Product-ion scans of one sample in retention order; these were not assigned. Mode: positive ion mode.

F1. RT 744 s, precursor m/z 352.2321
93.069 : 100;
159.118 : 28;
299.198 : 28;
123.118 : 28;
119.086 : 25;
213.128 : 22;
151.112 : 19;
195.108 : 19;
105.069 : 16;
177.095 : 15;
161.132 : 15;
121.102 : 15;
81.070 : 13;
207.140 : 13;
153.093 : 13;
107.084 : 12;
157.103 : 11;
185.132 : 10;
145.102 : 10;
133.104 : 10;
189.131 : 9;
94.073 : 9

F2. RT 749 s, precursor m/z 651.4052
335.221 : 100;
299.200 : 52;
317.210 : 41;
336.224 : 19;
195.095 : 17;
300.208 : 14;
207.136 : 9;
213.119 : 9;
318.219 : 9;
151.118 : 7;
271.207 : 7;
159.122 : 6;
217.116 : 5;
217.190 : 5;
337.223 : 5;
253.202 : 5;
256.305 : 5;
308.237 : 5;
319.213 : 5;
93.075 : 5;
243.165 : 4;
225.135 : 4

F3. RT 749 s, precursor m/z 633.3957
317.212 : 100;
299.201 : 77;
281.189 : 30;
243.136 : 28;
318.215 : 24;
253.198 : 24;
207.135 : 23;
195.096 : 20;
300.203 : 15;
255.218 : 12;
119.087 : 12;
187.069 : 11;
231.136 : 11;
271.203 : 10;
147.119 : 10;
217.116 : 9;
199.146 : 8;
93.070 : 8;
225.151 : 8;
300.254 : 7;
157.100 : 7;
159.115 : 7

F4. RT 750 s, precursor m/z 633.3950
317.209 : 100;
299.199 : 86;
318.212 : 28;
281.191 : 21;
243.137 : 20;
300.201 : 17;
253.194 : 16;
195.102 : 15;
255.210 : 15;
207.137 : 14;
119.085 : 10;
157.101 : 9;
225.144 : 8;
217.126 : 8;
159.116 : 7;
197.132 : 7;
199.148 : 7;
231.136 : 7;
147.116 : 7;
271.206 : 6;
205.119 : 6;
282.197 : 5

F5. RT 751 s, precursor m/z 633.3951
317.210 : 100;
299.200 : 78;
318.213 : 22;
243.138 : 19;
281.190 : 19;
253.195 : 16;
195.102 : 14;
255.210 : 14;
300.201 : 14;
207.138 : 8;
119.085 : 7;
197.133 : 7;
199.149 : 7;
217.121 : 6;
157.101 : 6;
231.141 : 6;
159.116 : 6;
121.102 : 6;
271.206 : 5;
123.116 : 5;
282.193 : 5;
225.148 : 5

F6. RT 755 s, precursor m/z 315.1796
93.070 : 100;
105.069 : 67;
161.133 : 55;
119.086 : 50;
121.100 : 41;
69.068 : 41;
107.086 : 40;
147.116 : 33;
81.069 : 31;
91.055 : 28;
189.129 : 27;
95.085 : 23;
147.079 : 23;
197.130 : 21;
121.065 : 21;
109.065 : 20;
137.060 : 20;
133.099 : 20;
159.118 : 18;
133.064 : 18;
143.085 : 18;
149.097 : 17

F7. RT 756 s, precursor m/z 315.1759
93.070 : 100;
119.085 : 74;
105.069 : 67;
161.131 : 48;
147.116 : 47;
121.100 : 42;
147.080 : 39;
69.069 : 38;
189.129 : 36;
107.087 : 34;
91.054 : 34;
121.064 : 32;
133.066 : 30;
81.070 : 28;
95.085 : 28;
197.130 : 26;
137.059 : 26;
171.117 : 25;
159.116 : 24;
135.078 : 24;
149.093 : 22;
109.064 : 22

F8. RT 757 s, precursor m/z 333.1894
93.069 : 100;
119.086 : 78;
135.081 : 73;
69.069 : 70;
121.098 : 60;
161.131 : 60;
105.070 : 52;
95.085 : 52;
81.070 : 51;
107.084 : 50;
121.066 : 41;
91.053 : 38;
189.125 : 31;
133.099 : 30;
147.082 : 30;
139.073 : 29;
159.119 : 29;
153.088 : 28;
165.091 : 26;
79.054 : 25;
245.122 : 24;
145.100 : 23

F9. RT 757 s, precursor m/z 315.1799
93.069 : 100;
119.086 : 59;
105.070 : 58;
107.085 : 57;
161.132 : 55;
121.098 : 53;
148.088 : 50;
189.125 : 50;
91.053 : 49;
81.069 : 47;
147.119 : 44;
147.083 : 42;
159.114 : 39;
133.065 : 35;
171.115 : 31;
95.085 : 30;
79.053 : 29;
157.098 : 28;
143.088 : 28;
121.064 : 26;
69.069 : 26;
197.133 : 25

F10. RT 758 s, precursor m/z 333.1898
135.082 : 100;
93.070 : 97;
69.069 : 82;
161.133 : 67;
107.085 : 67;
119.086 : 64;
121.065 : 61;
105.070 : 56;
147.079 : 52;
121.100 : 51;
111.044 : 43;
95.085 : 43;
81.069 : 40;
133.102 : 38;
123.082 : 31;
153.091 : 31;
189.127 : 31;
91.054 : 31;
109.065 : 30;
159.115 : 30;
149.094 : 30;
145.101 : 29

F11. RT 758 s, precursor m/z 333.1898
135.080 : 100;
119.086 : 95;
93.070 : 79;
147.080 : 78;
69.069 : 69;
105.070 : 67;
107.085 : 64;
121.064 : 59;
161.131 : 55;
95.085 : 52;
81.069 : 48;
121.100 : 47;
133.102 : 45;
189.126 : 38;
159.117 : 37;
91.054 : 37;
165.093 : 32;
109.102 : 29;
149.096 : 29;
171.114 : 28;
153.089 : 28;
79.054 : 27

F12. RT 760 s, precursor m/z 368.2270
147.079 : 100;
135.081 : 60;
161.133 : 48;
315.191 : 34;
297.181 : 33;
69.070 : 30;
189.128 : 29;
151.076 : 29;
159.086 : 27;
81.071 : 26;
93.070 : 26;
121.062 : 22;
121.097 : 21;
161.093 : 21;
107.086 : 20;
105.067 : 19;
149.094 : 19;
139.076 : 19;
163.115 : 19;
175.111 : 18;
207.150 : 17;
95.083 : 16

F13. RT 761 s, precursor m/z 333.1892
119.085 : 100;
93.070 : 78;
135.081 : 69;
121.101 : 67;
105.070 : 57;
161.132 : 53;
69.070 : 52;
121.064 : 47;
147.080 : 47;
159.116 : 42;
195.107 : 36;
213.126 : 34;
107.087 : 34;
133.101 : 33;
95.085 : 32;
81.070 : 32;
149.095 : 29;
177.093 : 28;
91.054 : 27;
189.126 : 24;
165.090 : 24;
109.102 : 23

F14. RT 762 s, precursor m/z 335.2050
119.085 : 100;
93.069 : 75;
195.103 : 68;
121.101 : 58;
159.117 : 53;
213.125 : 53;
107.085 : 47;
177.092 : 47;
135.082 : 44;
105.070 : 39;
149.096 : 31;
133.100 : 28;
121.065 : 28;
161.132 : 26;
95.085 : 26;
157.101 : 25;
185.132 : 23;
69.069 : 22;
299.200 : 20;
153.093 : 19;
81.070 : 18;
145.100 : 16

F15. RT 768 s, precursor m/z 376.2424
292.200 : 100;
302.185 : 83;
293.186 : 72;
209.125 : 62;
303.192 : 46;
358.255 : 24;
219.137 : 23;
208.143 : 21;
125.067 : 19;
303.251 : 18

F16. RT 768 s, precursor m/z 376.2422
302.186 : 100;
292.200 : 97;
293.185 : 67;
209.127 : 48;
294.202 : 31;
275.170 : 31;
358.251 : 24;
303.190 : 23;
359.253 : 18;
295.194 : 13;
218.131 : 13;
91.057 : 10

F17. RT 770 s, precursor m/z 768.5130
376.259 : 100;
393.287 : 62;
377.260 : 19;
394.285 : 16;
377.331 : 5;
393.408 : 4;
395.286 : 3;
599.125 : 3;
601.909 : 2

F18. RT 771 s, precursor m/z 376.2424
302.185 : 100;
292.202 : 67;
293.188 : 61;
209.129 : 40;
303.190 : 21;
358.246 : 17;
294.186 : 16;
275.175 : 11;
218.127 : 10;
208.142 : 6;
210.125 : 5;
359.256 : 5

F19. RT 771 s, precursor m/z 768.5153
376.260 : 100;
393.285 : 64;
377.258 : 23;
394.283 : 21;
393.409 : 5;
378.260 : 3;
395.281 : 3;
376.416 : 2

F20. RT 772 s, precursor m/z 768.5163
376.258 : 100;
393.285 : 60;
394.288 : 22;
377.262 : 20;
378.262 : 5;
395.274 : 4;
375.343 : 2;
394.473 : 2;
376.426 : 2

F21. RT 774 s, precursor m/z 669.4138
317.213 : 100;
299.201 : 55;
318.215 : 22;
281.192 : 13;
300.201 : 13;
255.214 : 10;
195.103 : 9;
253.192 : 7;
243.139 : 7;
225.152 : 6;
207.142 : 6;
335.219 : 6;
157.100 : 5;
319.219 : 5;
158.103 : 5;
271.203 : 4;
256.210 : 4;
197.131 : 4;
231.142 : 4;
147.117 : 4;
119.092 : 3;
208.136 : 3

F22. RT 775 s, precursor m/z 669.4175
317.211 : 100;
299.200 : 57;
318.214 : 20;
300.204 : 12;
281.191 : 9;
255.212 : 8;
195.098 : 7;
243.136 : 7;
253.194 : 7;
207.139 : 6;
335.217 : 5;
271.206 : 4;
231.144 : 3;
119.083 : 3;
157.100 : 3;
161.134 : 2;
121.099 : 2;
159.113 : 2;
199.149 : 2;
319.216 : 2;
225.149 : 2;
282.194 : 2

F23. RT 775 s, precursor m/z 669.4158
317.210 : 100;
299.200 : 53;
318.213 : 19;
300.204 : 11;
253.194 : 7;
281.190 : 7;
195.101 : 7;
243.139 : 6;
207.138 : 5;
255.209 : 5;
335.221 : 4;
225.146 : 3;
157.098 : 3;
271.207 : 3;
282.192 : 2;
123.117 : 2;
199.145 : 2;
217.121 : 2;
231.137 : 2;
197.132 : 2

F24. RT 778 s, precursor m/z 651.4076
317.209 : 100;
299.197 : 55;
318.215 : 20;
253.193 : 15;
195.102 : 15;
255.210 : 14;
281.187 : 13;
300.220 : 13;
243.134 : 13;
157.099 : 12;
197.129 : 10;
263.168 : 10;
271.204 : 9;
147.122 : 7;
207.133 : 7;
121.101 : 7;
119.102 : 6;
225.194 : 6;
217.135 : 6;
282.211 : 6;
97.100 : 6;
105.079 : 5

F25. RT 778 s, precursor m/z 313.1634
159.080 : 100;
93.071 : 20;
121.101 : 15;
69.069 : 14;
197.090 : 13;
135.090 : 12;
211.110 : 11;
79.056 : 9;
267.176 : 9;
147.079 : 8;
171.077 : 8;
225.095 : 8;
133.067 : 7;
243.105 : 7;
107.089 : 7;
149.095 : 7;
105.068 : 6;
123.079 : 6;
95.084 : 6;
125.056 : 6;
160.083 : 6;
173.094 : 6

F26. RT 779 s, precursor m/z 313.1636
159.079 : 100;
121.102 : 20;
160.082 : 17;
135.081 : 14;
173.093 : 14;
211.112 : 12;
197.094 : 11;
81.070 : 10;
67.052 : 9;
131.085 : 8;
121.062 : 8;
149.097 : 8;
169.103 : 7;
93.076 : 7;
105.070 : 7;
79.052 : 7;
148.087 : 7;
295.167 : 7;
123.117 : 6;
147.086 : 6;
243.107 : 6;
107.093 : 6

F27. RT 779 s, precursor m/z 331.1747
159.080 : 100;
147.081 : 60;
135.080 : 46;
119.087 : 29;
93.069 : 27;
95.084 : 17;
295.175 : 17;
121.100 : 16;
160.081 : 15;
161.133 : 13;
209.099 : 13;
109.064 : 13;
81.069 : 12;
223.111 : 11;
148.084 : 10;
175.077 : 9;
199.110 : 9;
107.086 : 9;
69.070 : 8;
157.100 : 8;
165.091 : 8;
137.098 : 8

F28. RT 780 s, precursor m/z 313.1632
159.080 : 100;
121.102 : 19;
160.081 : 15;
135.081 : 14;
149.095 : 14;
93.070 : 14;
69.070 : 10;
105.069 : 9;
211.118 : 9;
95.086 : 8;
81.068 : 8;
197.103 : 7;
183.082 : 7;
215.143 : 7;
79.054 : 6;
199.111 : 6;
125.058 : 6;
267.174 : 6;
243.104 : 6;
147.086 : 6;
225.087 : 6;
83.050 : 6

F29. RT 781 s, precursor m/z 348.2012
159.080 : 100;
121.102 : 27;
147.084 : 27;
149.095 : 20;
93.070 : 15;
135.081 : 14;
139.109 : 13;
95.084 : 13;
119.087 : 12;
167.101 : 12;
199.111 : 12;
209.094 : 11;
165.091 : 11;
295.187 : 10;
131.085 : 10;
81.066 : 9;
160.088 : 9;
105.067 : 9;
107.086 : 9;
267.170 : 9;
285.174 : 9;
223.112 : 7

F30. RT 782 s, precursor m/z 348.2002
159.080 : 100;
147.082 : 53;
295.164 : 19;
121.100 : 19;
199.112 : 18;
209.094 : 16;
167.101 : 15;
107.084 : 15;
93.068 : 14;
119.085 : 14;
135.080 : 11;
95.081 : 11;
296.157 : 10;
160.081 : 10;
165.093 : 10;
149.103 : 10;
151.075 : 9;
313.178 : 9;
227.105 : 9;
215.111 : 8;
122.102 : 8;
137.096 : 8

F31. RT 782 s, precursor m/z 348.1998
159.081 : 100;
147.082 : 57;
121.101 : 28;
295.170 : 21;
93.070 : 19;
199.113 : 18;
165.091 : 15;
149.095 : 13;
167.108 : 12;
209.095 : 11;
148.083 : 11;
160.086 : 10;
223.113 : 9;
95.085 : 8;
139.112 : 8;
313.188 : 8;
135.083 : 7;
151.074 : 7;
285.189 : 7;
121.068 : 7;
71.048 : 6;
137.093 : 6

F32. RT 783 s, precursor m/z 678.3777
331.190 : 100;
313.182 : 53;
348.216 : 14;
332.189 : 11;
314.176 : 10;
295.173 : 9;
167.105 : 6;
299.199 : 5;
245.163 : 5;
209.086 : 5;
251.153 : 5;
189.094 : 4;
315.184 : 4;
147.091 : 4

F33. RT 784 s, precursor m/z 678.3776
331.188 : 100;
313.181 : 67;
332.188 : 23;
159.082 : 9;
314.179 : 9;
348.214 : 8;
641.938 : 6;
209.100 : 6;
330.210 : 5;
332.258 : 5;
161.131 : 5

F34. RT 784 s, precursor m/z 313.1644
159.081 : 100;
209.100 : 12;
135.082 : 12;
93.068 : 11;
119.085 : 11;
147.078 : 10;
121.099 : 8;
171.078 : 7;
133.062 : 6;
160.087 : 6;
121.063 : 6;
199.113 : 6;
197.109 : 5;
227.101 : 5;
267.165 : 5;
211.163 : 4;
113.099 : 4;
59.054 : 4;
185.099 : 4;
131.085 : 4;
180.095 : 4;
201.107 : 4

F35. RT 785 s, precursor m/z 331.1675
159.081 : 100;
147.082 : 59;
119.085 : 20;
209.095 : 17;
199.110 : 9;
135.080 : 9;
160.085 : 8;
121.064 : 7;
295.171 : 6;
223.110 : 5;
91.053 : 5;
139.111 : 5;
121.101 : 5;
148.086 : 5;
173.093 : 5;
161.092 : 4;
123.077 : 4;
149.104 : 4;
95.086 : 4;
187.111 : 3;
229.115 : 3;
185.096 : 3

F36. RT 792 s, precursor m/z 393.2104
376.260 : 100;
377.259 : 26;
297.175 : 25;
219.132 : 24;
95.052 : 19;
191.143 : 18;
133.098 : 16;
201.129 : 15;
175.151 : 13;
255.156 : 9;
173.132 : 8;
237.156 : 8;
127.118 : 7;
251.164 : 7;
315.196 : 6;
95.087 : 6;
164.118 : 6;
83.050 : 5;
93.068 : 5;
67.055 : 5

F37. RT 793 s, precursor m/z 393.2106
376.257 : 100;
219.136 : 67;
201.126 : 60;
191.143 : 57;
297.167 : 55;
95.049 : 48;
175.151 : 32;
119.084 : 26;
133.103 : 25;
237.147 : 20;
377.258 : 18;
209.146 : 17;
251.170 : 17;
192.147 : 16;
203.142 : 15;
83.047 : 14;
113.095 : 12;
173.135 : 11;
315.190 : 11;
255.161 : 11;
287.200 : 10;
241.193 : 10

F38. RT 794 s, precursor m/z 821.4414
375.220 : 100;
297.175 : 49;
393.231 : 43;
376.225 : 32;
309.167 : 27;
315.199 : 25;
113.096 : 22;
357.208 : 21;
333.207 : 18;
394.241 : 16;
255.157 : 14;
201.126 : 11;
298.179 : 11;
175.146 : 11;
237.147 : 10;
411.234 : 9;
323.179 : 8;
203.143 : 7;
201.166 : 6;
231.135 : 6;
334.183 : 6;
377.219 : 6

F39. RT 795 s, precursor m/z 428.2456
201.127 : 100;
297.171 : 68;
113.095 : 60;
219.139 : 45;
95.048 : 43;
375.214 : 42;
315.187 : 40;
191.140 : 37;
237.150 : 30;
175.151 : 29;
333.204 : 26;
255.160 : 22;
133.102 : 20;
231.139 : 20;
247.126 : 17;
269.189 : 16;
202.130 : 15;
241.193 : 15;
298.183 : 15;
119.086 : 15;
193.157 : 14;
316.192 : 13

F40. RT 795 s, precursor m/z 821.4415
375.216 : 100;
393.225 : 50;
297.174 : 46;
376.224 : 27;
309.169 : 26;
357.199 : 26;
315.189 : 24;
113.096 : 22;
333.208 : 20;
394.225 : 16;
201.129 : 13;
175.151 : 13;
411.237 : 10;
316.223 : 9;
334.241 : 9;
323.189 : 8;
305.220 : 7;
263.200 : 7;
123.042 : 6;
231.135 : 6;
310.187 : 6;
247.127 : 6

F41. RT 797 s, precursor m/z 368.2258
119.084 : 100;
299.201 : 78;
253.193 : 64;
197.131 : 62;
147.117 : 60;
281.187 : 59;
105.070 : 53;
157.100 : 51;
161.130 : 42;
159.116 : 41;
317.213 : 40;
107.086 : 40;
93.070 : 39;
177.091 : 38;
243.139 : 34;
231.135 : 34;
199.149 : 33;
217.121 : 32;
121.099 : 31;
81.069 : 28;
255.212 : 27;
145.101 : 23

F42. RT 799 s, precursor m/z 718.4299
317.210 : 100;
368.243 : 28;
318.213 : 23;
299.199 : 12;
369.245 : 7

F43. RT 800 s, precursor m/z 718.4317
317.211 : 100;
368.241 : 29;
318.213 : 21;
299.203 : 10;
369.241 : 7;
243.143 : 2;
319.213 : 2

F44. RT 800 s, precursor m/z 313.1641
159.081 : 100;
147.081 : 43;
135.081 : 37;
121.100 : 34;
119.086 : 25;
93.072 : 24;
149.094 : 19;
91.059 : 16;
267.190 : 15;
225.084 : 15;
81.070 : 14;
111.042 : 13;
79.053 : 13;
160.086 : 12;
211.113 : 12;
189.131 : 12;
83.048 : 11;
105.069 : 11;
197.094 : 10;
121.067 : 9;
253.154 : 9;
173.103 : 9

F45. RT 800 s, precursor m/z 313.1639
159.081 : 100;
135.082 : 30;
119.085 : 28;
121.100 : 25;
147.082 : 22;
81.070 : 14;
160.082 : 13;
121.064 : 13;
211.106 : 13;
93.071 : 12;
149.095 : 10;
69.070 : 10;
117.067 : 9;
67.054 : 7;
125.058 : 7;
91.053 : 6;
267.174 : 6;
79.054 : 6;
161.099 : 6;
107.086 : 6;
243.105 : 6;
257.115 : 6

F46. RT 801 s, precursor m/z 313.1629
159.080 : 100;
147.081 : 28;
135.081 : 28;
121.103 : 22;
119.086 : 20;
160.085 : 14;
69.070 : 14;
121.063 : 13;
211.110 : 13;
197.096 : 12;
173.093 : 12;
79.054 : 11;
93.070 : 10;
149.095 : 9;
175.114 : 9;
95.090 : 9;
107.086 : 8;
148.085 : 8;
105.068 : 7;
131.084 : 7;
161.090 : 7;
111.042 : 6

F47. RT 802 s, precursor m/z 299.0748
266.057 : 100;
238.062 : 58;
284.068 : 44;
267.062 : 17;
239.067 : 8;
285.071 : 8;
210.067 : 4;
283.057 : 4;
136.014 : 3;
108.020 : 3;
269.041 : 2;
255.067 : 2;
268.063 : 2

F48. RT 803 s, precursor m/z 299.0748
266.056 : 100;
238.062 : 49;
284.068 : 46;
267.060 : 20;
285.072 : 8;
239.066 : 8;
210.067 : 4;
283.057 : 3;
255.063 : 2;
108.019 : 2;
136.015 : 2;
269.044 : 2

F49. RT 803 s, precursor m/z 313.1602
159.080 : 100;
147.080 : 39;
119.086 : 33;
121.100 : 26;
135.082 : 24;
79.055 : 23;
93.072 : 17;
197.092 : 16;
81.071 : 16;
121.064 : 15;
105.071 : 14;
160.080 : 12;
173.096 : 12;
95.083 : 12;
211.106 : 12;
215.146 : 11;
149.094 : 10;
159.146 : 9;
91.053 : 9;
125.057 : 9;
111.041 : 8;
225.118 : 8

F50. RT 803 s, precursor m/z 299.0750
266.057 : 100;
238.062 : 55;
284.067 : 45;
267.060 : 17;
285.072 : 8;
239.066 : 8;
210.067 : 5;
283.059 : 4;
255.065 : 2;
108.021 : 2

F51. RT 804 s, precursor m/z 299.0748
266.057 : 100;
238.062 : 55;
284.067 : 48;
267.060 : 16;
239.065 : 9;
285.073 : 8;
210.069 : 5;
283.061 : 3;
108.020 : 2;
255.066 : 2;
268.062 : 2

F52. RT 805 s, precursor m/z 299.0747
266.057 : 100;
238.063 : 53;
284.066 : 46;
267.060 : 17;
285.070 : 8;
239.065 : 8;
210.066 : 4;
283.060 : 3;
255.065 : 2;
268.062 : 2

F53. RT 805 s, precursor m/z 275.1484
109.027 : 100;
111.043 : 47;
153.054 : 23;
93.068 : 22;
107.085 : 20;
91.052 : 20;
123.045 : 17;
81.070 : 12;
135.078 : 11;
95.085 : 11;
137.059 : 10;
119.084 : 10;
165.094 : 10;
109.063 : 9;
257.150 : 9;
147.078 : 9;
110.030 : 8;
67.055 : 7;
105.069 : 6;
121.102 : 6;
133.097 : 6;
83.050 : 5

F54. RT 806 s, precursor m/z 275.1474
109.028 : 100;
111.044 : 50;
123.043 : 23;
153.054 : 19;
93.070 : 17;
105.070 : 14;
81.070 : 13;
119.086 : 12;
137.059 : 12;
79.052 : 12;
165.092 : 12;
109.060 : 11;
107.086 : 10;
109.100 : 9;
110.033 : 9;
135.077 : 8;
91.054 : 7;
95.085 : 7;
131.085 : 6;
147.083 : 6;
257.152 : 6;
121.062 : 6

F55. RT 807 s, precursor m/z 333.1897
159.117 : 100;
93.070 : 93;
119.084 : 87;
105.067 : 57;
135.081 : 47;
213.126 : 37;
211.150 : 32;
109.065 : 31;
121.100 : 31;
81.069 : 30;
95.084 : 30;
145.102 : 29;
107.086 : 25;
133.102 : 25;
79.055 : 23;
195.115 : 23;
257.154 : 22;
137.094 : 22;
157.102 : 20;
117.071 : 20;
165.092 : 20;
151.072 : 20

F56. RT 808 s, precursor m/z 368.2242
93.069 : 100;
123.116 : 39;
121.101 : 28;
119.085 : 24;
81.069 : 23;
105.070 : 19;
159.117 : 19;
107.086 : 17;
133.100 : 14;
157.101 : 13;
95.084 : 13;
147.116 : 12;
91.054 : 10;
177.089 : 9;
155.087 : 9;
161.135 : 8;
299.202 : 8;
94.074 : 7;
185.129 : 7;
121.063 : 7;
165.092 : 7;
253.195 : 7

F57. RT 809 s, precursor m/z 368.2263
93.070 : 100;
119.084 : 33;
105.069 : 31;
123.117 : 28;
121.100 : 26;
133.100 : 25;
81.069 : 25;
107.085 : 19;
79.055 : 18;
157.099 : 18;
147.115 : 16;
91.055 : 15;
159.117 : 15;
197.136 : 12;
145.102 : 10;
211.147 : 10;
169.102 : 10;
95.087 : 10;
243.139 : 10;
213.129 : 9;
151.111 : 9;
299.190 : 9

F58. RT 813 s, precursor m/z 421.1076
105.069 : 100;
243.066 : 21;
271.060 : 20;
153.018 : 14;
289.098 : 12;
289.076 : 10;
215.067 : 8;
106.071 : 7;
149.024 : 6;
243.131 : 6;
272.062 : 5

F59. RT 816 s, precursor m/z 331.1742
329.102 : 100;
296.069 : 61;
297.070 : 36;
314.078 : 34;
315.081 : 26;
268.072 : 25;
135.080 : 14;
269.075 : 14;
159.081 : 11;
93.070 : 9;
147.080 : 7;
159.111 : 6;
119.087 : 5;
298.075 : 5;
299.049 : 5;
105.071 : 5;
133.062 : 4;
161.130 : 4;
316.080 : 4;
121.101 : 4;
121.064 : 3;
175.074 : 3

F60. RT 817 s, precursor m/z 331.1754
329.102 : 100;
297.071 : 71;
296.065 : 63;
268.073 : 54;
314.078 : 40;
159.079 : 36;
315.082 : 32;
269.080 : 23;
93.069 : 22;
135.081 : 19;
119.086 : 15;
298.073 : 15;
107.085 : 14;
209.095 : 9;
147.079 : 9;
91.055 : 8;
199.106 : 8;
123.113 : 8;
121.070 : 8;
81.070 : 8;
133.066 : 7;
135.045 : 7

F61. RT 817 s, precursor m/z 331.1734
329.101 : 100;
296.066 : 62;
314.079 : 37;
268.072 : 34;
297.067 : 28;
159.081 : 24;
315.076 : 21;
93.072 : 16;
269.076 : 13;
147.077 : 13;
135.084 : 12;
159.114 : 10;
209.094 : 10;
81.070 : 7;
199.111 : 7;
105.070 : 7;
107.084 : 7;
119.091 : 7;
149.099 : 7;
123.115 : 6;
121.065 : 6;
298.072 : 6

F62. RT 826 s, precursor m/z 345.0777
330.069 : 100;
312.067 : 50;
331.066 : 50;
284.071 : 45;
116.990 : 33;
165.089 : 33;
313.062 : 26;
285.078 : 23;
256.076 : 20;
312.132 : 18;
148.122 : 16;
105.067 : 15;
93.069 : 14;
165.121 : 14;
121.104 : 14;
195.113 : 14;
226.846 : 13

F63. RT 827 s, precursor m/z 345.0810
330.069 : 100;
284.067 : 57;
312.066 : 43;
256.070 : 32;
331.078 : 26;
313.066 : 21;
285.079 : 20;
155.082 : 13;
121.102 : 13;
149.096 : 12;
69.074 : 11;
257.069 : 11;
93.074 : 11;
215.097 : 11;
217.159 : 9;
295.177 : 9

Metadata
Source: Eremophila gilesii
MS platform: micrOTOF-Q II
Sample: phylogenetic clade: h12; material: leaf extract; setting: eremean
Title: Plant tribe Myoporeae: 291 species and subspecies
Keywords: Eremophila, Scrophulariaceae, Myoporeae, diterpenoid, serrulatane, viscidane
